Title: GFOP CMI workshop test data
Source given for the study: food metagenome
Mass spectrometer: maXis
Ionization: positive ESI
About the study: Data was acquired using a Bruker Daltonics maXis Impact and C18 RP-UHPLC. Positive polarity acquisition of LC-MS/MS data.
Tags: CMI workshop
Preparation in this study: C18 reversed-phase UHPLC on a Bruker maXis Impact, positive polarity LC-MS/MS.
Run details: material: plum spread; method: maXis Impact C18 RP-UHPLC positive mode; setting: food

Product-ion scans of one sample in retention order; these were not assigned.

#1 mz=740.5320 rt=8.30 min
599.512   1.000; 600.514   0.519
313.277   0.372; 601.515   0.097
203.182   0.080; 330.281   0.079
304.264   0.077; 239.238   0.070
314.281   0.067; 361.281   0.045

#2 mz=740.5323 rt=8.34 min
599.511   1.000; 600.514   0.426
313.277   0.294; 203.182   0.076
314.280   0.064; 239.240   0.061
601.512   0.060; 330.284   0.055
304.267   0.047; 306.285   0.041

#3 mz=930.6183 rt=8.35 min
627.544   1.000; 628.547   0.530
341.311   0.227; 629.549   0.113
930.620   0.075; 846.573   0.062
206.105   0.059; 188.092   0.058
342.316   0.056; 152.071   0.055

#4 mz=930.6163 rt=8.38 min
627.543   1.000; 628.545   0.452
341.308   0.162; 629.547   0.132
188.094   0.083; 220.042   0.080
930.618   0.069; 268.061   0.057
847.576   0.053; 894.588   0.045

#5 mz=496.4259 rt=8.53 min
494.573   1.000; 89.059   0.054
133.090   0.051; 283.180   0.044

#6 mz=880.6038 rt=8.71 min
577.528   1.000; 578.529   0.580
579.532   0.133; 220.036   0.075
796.558   0.063; 188.095   0.060
575.514   0.058; 304.078   0.055
239.239   0.045; 844.587   0.044

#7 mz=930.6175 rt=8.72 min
627.542   1.000; 628.546   0.516
341.310   0.211; 629.549   0.130
188.093   0.105; 894.599   0.065
342.313   0.058; 930.626   0.057
220.040   0.052; 846.573   0.051

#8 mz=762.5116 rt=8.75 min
625.527   1.000; 623.514   0.335
621.492   0.314; 626.524   0.298
339.291   0.267; 184.075   0.253
164.010   0.228; 762.512   0.186
719.472   0.181; 624.515   0.144

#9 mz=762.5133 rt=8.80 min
625.527   1.000; 623.511   0.382
184.075   0.293; 621.492   0.278
339.293   0.236; 626.529   0.169
762.508   0.167; 164.010   0.162
624.511   0.155; 719.472   0.148

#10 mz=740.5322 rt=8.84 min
599.510   1.000; 600.514   0.447
313.277   0.317; 601.517   0.092
314.279   0.080; 203.179   0.059
95.087   0.052; 184.074   0.051
330.282   0.051; 239.241   0.050

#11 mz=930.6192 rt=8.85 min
627.541   1.000; 628.546   0.450
341.306   0.155; 188.093   0.106
629.548   0.098; 220.038   0.068
930.617   0.059; 846.570   0.047
894.595   0.038; 268.061   0.038

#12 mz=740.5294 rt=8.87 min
599.511   1.000; 600.513   0.433
313.277   0.362; 601.517   0.096
314.281   0.081; 330.283   0.060
239.237   0.059; 203.180   0.049
184.074   0.044; 95.087   0.036

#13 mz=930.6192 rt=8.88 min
627.542   1.000; 628.546   0.471
341.309   0.175; 188.093   0.113
629.548   0.092; 220.039   0.082
846.578   0.061; 304.080   0.049
930.614   0.048; 894.589   0.043

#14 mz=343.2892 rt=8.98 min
184.075   1.000; 264.271   0.636
125.001   0.260; 265.273   0.150
82.067   0.064; 86.099   0.061
256.266   0.052

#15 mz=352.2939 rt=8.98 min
184.075   1.000; 264.271   0.770
125.002   0.174; 265.273   0.146
185.078   0.030; 256.262   0.028
266.278   0.024; 117.078   0.022
86.099   0.022

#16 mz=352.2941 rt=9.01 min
184.074   1.000; 264.271   0.756
125.000   0.159; 265.275   0.109
185.078   0.070; 86.098   0.045
256.268   0.031; 166.063   0.024
98.988   0.019; 95.088   0.018

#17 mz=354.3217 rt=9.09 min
184.074   1.000; 264.271   0.629
125.002   0.160; 265.274   0.132
86.097   0.045; 185.078   0.045
256.271   0.021; 82.066   0.020
95.076   0.018

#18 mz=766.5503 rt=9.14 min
625.527   1.000; 626.530   0.415
339.293   0.236; 184.076   0.118
623.514   0.116; 627.534   0.111
265.256   0.066; 330.281   0.066
624.514   0.050; 203.183   0.044

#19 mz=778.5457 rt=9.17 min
184.074   1.000; 146.983   0.157
778.545   0.142; 595.477   0.135
719.472   0.119; 720.472   0.062
596.475   0.057; 573.492   0.057
637.522   0.055; 185.079   0.051

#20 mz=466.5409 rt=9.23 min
466.539   1.000; 464.525   0.090
242.285   0.022

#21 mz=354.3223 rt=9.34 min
184.075   1.000; 264.270   0.598
125.000   0.184; 265.272   0.162
185.075   0.054

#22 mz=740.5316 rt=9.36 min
306.282   1.000; 601.525   0.258
307.285   0.213; 599.509   0.081
602.529   0.076; 337.277   0.057
164.009   0.040; 597.491   0.038
738.513   0.035; 600.509   0.032

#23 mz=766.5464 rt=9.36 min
625.525   1.000; 626.529   0.497
184.074   0.162; 627.533   0.118
313.276   0.050; 457.239   0.050
387.293   0.042; 239.238   0.041
458.240   0.035; 356.298   0.035

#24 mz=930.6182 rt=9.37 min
627.542   1.000; 628.544   0.419
341.308   0.163; 629.549   0.106
188.092   0.081; 846.573   0.074
304.080   0.058; 220.038   0.057
930.612   0.055; 206.105   0.052

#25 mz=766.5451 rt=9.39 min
625.525   1.000; 626.529   0.535
627.530   0.111; 184.074   0.106
313.276   0.060; 239.239   0.046
356.299   0.040; 457.236   0.035
387.293   0.034; 458.241   0.032

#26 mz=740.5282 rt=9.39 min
306.282   1.000; 601.525   0.438
307.284   0.239; 602.528   0.147
599.508   0.063; 337.278   0.062
164.009   0.045; 603.531   0.031
597.490   0.030; 738.515   0.029

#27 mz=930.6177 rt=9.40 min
627.542   1.000; 628.544   0.410
341.307   0.163; 629.550   0.119
846.573   0.074; 304.084   0.072
188.095   0.070; 220.036   0.060
930.616   0.060; 326.064   0.056

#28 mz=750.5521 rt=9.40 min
184.074   1.000; 609.529   0.300
610.532   0.172; 385.277   0.044
611.542   0.032; 354.281   0.025
337.277   0.023; 125.002   0.022
86.099   0.022; 85.103   0.018

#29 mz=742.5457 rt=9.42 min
306.281   1.000; 601.525   0.553
602.529   0.253; 307.285   0.208
337.277   0.074; 603.532   0.062
599.510   0.055; 600.514   0.027
263.239   0.027; 308.289   0.027

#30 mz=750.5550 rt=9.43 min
184.074   1.000; 609.532   0.289
610.534   0.110; 385.279   0.032
337.277   0.030; 125.000   0.030
354.280   0.028; 185.078   0.025
386.280   0.024; 611.532   0.020

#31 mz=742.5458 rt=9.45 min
306.281   1.000; 601.525   0.677
602.529   0.318; 307.284   0.234
603.533   0.068; 337.277   0.057
599.506   0.057; 308.292   0.039
265.254   0.035; 263.238   0.028

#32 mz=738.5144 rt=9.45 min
306.282   1.000; 601.526   0.538
307.286   0.193; 602.529   0.128
337.278   0.061; 599.511   0.058
597.490   0.027; 308.292   0.021
263.240   0.021; 265.254   0.020

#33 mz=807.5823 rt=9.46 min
184.075   1.000; 804.560   0.267
146.983   0.243; 621.492   0.212
745.484   0.189; 805.565   0.147
746.488   0.088; 599.511   0.083
622.495   0.082; 185.078   0.082

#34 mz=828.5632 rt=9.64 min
828.560   1.000; 184.074   0.993
645.492   0.953; 769.485   0.918
146.983   0.456; 646.498   0.416
770.488   0.403; 623.507   0.247
647.501   0.138; 771.492   0.132

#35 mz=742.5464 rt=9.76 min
306.281   1.000; 184.074   0.980
601.524   0.888; 602.528   0.426
307.285   0.208; 603.534   0.103
599.509   0.078; 337.278   0.071
308.293   0.048; 263.240   0.046

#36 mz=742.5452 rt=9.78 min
184.074   1.000; 601.525   0.647
306.282   0.626; 602.528   0.314
307.284   0.135; 185.078   0.058
603.533   0.053; 337.278   0.047
599.506   0.046; 308.294   0.039

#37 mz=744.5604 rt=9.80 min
184.074   1.000; 601.525   0.505
602.528   0.226; 306.280   0.114
744.561   0.088; 307.286   0.070
185.078   0.056; 603.531   0.041
265.255   0.023; 308.292   0.022

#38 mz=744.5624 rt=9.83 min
184.074   1.000; 601.524   0.435
602.529   0.183; 744.562   0.085
306.280   0.083; 307.286   0.080
185.077   0.067; 603.529   0.039
308.293   0.021; 265.255   0.019

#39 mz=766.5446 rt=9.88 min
625.524   1.000; 626.529   0.500
184.074   0.300; 627.539   0.292
628.542   0.088; 356.296   0.058
764.523   0.057; 239.238   0.051
146.982   0.051; 623.513   0.047

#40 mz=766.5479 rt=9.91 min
625.523   1.000; 184.074   0.761
626.527   0.469; 627.539   0.340
623.506   0.122; 628.540   0.097
239.237   0.057; 164.008   0.056
601.523   0.055; 313.273   0.053

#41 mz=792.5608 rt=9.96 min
184.074   1.000; 651.541   0.428
652.544   0.216; 185.078   0.067
653.549   0.056; 789.691   0.025
354.281   0.022; 790.641   0.021
790.696   0.019; 125.001   0.019

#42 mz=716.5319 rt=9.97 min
575.508   1.000; 576.511   0.471
262.254   0.348; 184.074   0.254
577.516   0.108; 239.239   0.089
306.283   0.082; 263.247   0.080
516.479   0.074; 304.263   0.070

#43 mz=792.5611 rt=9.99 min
184.074   1.000; 651.539   0.686
652.544   0.350; 653.545   0.080
185.077   0.067; 341.309   0.036
354.281   0.033; 267.271   0.031
385.276   0.021; 789.692   0.018

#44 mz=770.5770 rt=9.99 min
184.074   1.000; 627.540   0.125
626.528   0.108; 770.576   0.093
185.078   0.058; 628.543   0.044
625.523   0.020; 125.001   0.016
339.290   0.013; 629.542   0.012

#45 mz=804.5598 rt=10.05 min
184.074   1.000; 804.558   0.189
621.491   0.175; 745.485   0.132
146.982   0.110; 622.494   0.074
746.489   0.064; 185.077   0.057
599.509   0.033; 86.097   0.018

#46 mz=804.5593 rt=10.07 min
184.074   1.000; 804.559   0.221
621.491   0.204; 745.485   0.153
146.982   0.132; 622.495   0.092
746.489   0.069; 185.077   0.057
599.509   0.044; 86.098   0.023

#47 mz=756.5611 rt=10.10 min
184.074   1.000; 754.542   0.117
756.559   0.100; 146.982   0.100
695.468   0.083; 571.475   0.060
185.077   0.060; 549.492   0.043
696.474   0.039; 572.474   0.033

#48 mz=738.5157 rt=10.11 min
597.494   1.000; 598.497   0.460
306.281   0.331; 184.074   0.267
601.524   0.203; 599.502   0.115
307.283   0.068; 263.239   0.057
304.267   0.052; 186.079   0.046

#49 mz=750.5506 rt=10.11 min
387.293   1.000; 184.075   0.461
388.297   0.281; 146.982   0.209
611.545   0.167; 571.476   0.156
364.265   0.142; 695.470   0.119
609.526   0.119; 279.271   0.102

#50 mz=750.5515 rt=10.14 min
387.293   1.000; 184.074   0.394
388.295   0.384; 146.983   0.353
695.466   0.263; 571.475   0.229
549.492   0.222; 364.262   0.191
611.544   0.180; 279.268   0.147

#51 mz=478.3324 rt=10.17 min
184.075   1.000; 478.334   1.000
256.297   0.857

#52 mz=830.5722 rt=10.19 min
184.074   1.000; 830.574   0.695
647.506   0.567; 771.498   0.491
146.982   0.279; 575.508   0.235
648.510   0.229; 772.504   0.219
625.521   0.121; 773.505   0.092

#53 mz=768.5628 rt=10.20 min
627.539   1.000; 184.074   0.955
628.545   0.537; 625.524   0.190
629.547   0.116; 626.531   0.093
358.312   0.066; 95.085   0.055
203.181   0.047; 313.275   0.046

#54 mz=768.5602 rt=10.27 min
184.074   1.000; 627.540   0.890
628.543   0.510; 625.524   0.202
626.530   0.088; 629.545   0.075
358.315   0.069; 313.273   0.053
185.078   0.051; 754.543   0.035

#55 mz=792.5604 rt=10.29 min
184.074   1.000; 651.541   0.352
652.544   0.177; 653.553   0.073
185.077   0.066; 790.637   0.025
654.557   0.021; 124.999   0.017
186.080   0.017; 341.308   0.014

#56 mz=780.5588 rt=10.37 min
184.074   1.000; 780.558   0.355
146.982   0.309; 721.484   0.231
597.491   0.218; 575.509   0.125
722.488   0.103; 598.494   0.085
185.078   0.049; 576.512   0.048

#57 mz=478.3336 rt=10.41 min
478.538   1.000; 478.334   0.285

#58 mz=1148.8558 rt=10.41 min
184.074   1.000; 780.557   0.702
758.577   0.517; 781.563   0.314
759.580   0.216; 721.484   0.187
146.982   0.087; 782.564   0.086
722.492   0.073; 597.491   0.071

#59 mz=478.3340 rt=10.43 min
478.339   1.000; 163.013   0.454

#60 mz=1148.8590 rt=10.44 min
184.074   1.000; 780.560   0.723
758.577   0.465; 781.563   0.257
759.579   0.198; 721.485   0.188
597.490   0.091; 782.566   0.087
722.489   0.082; 146.982   0.079
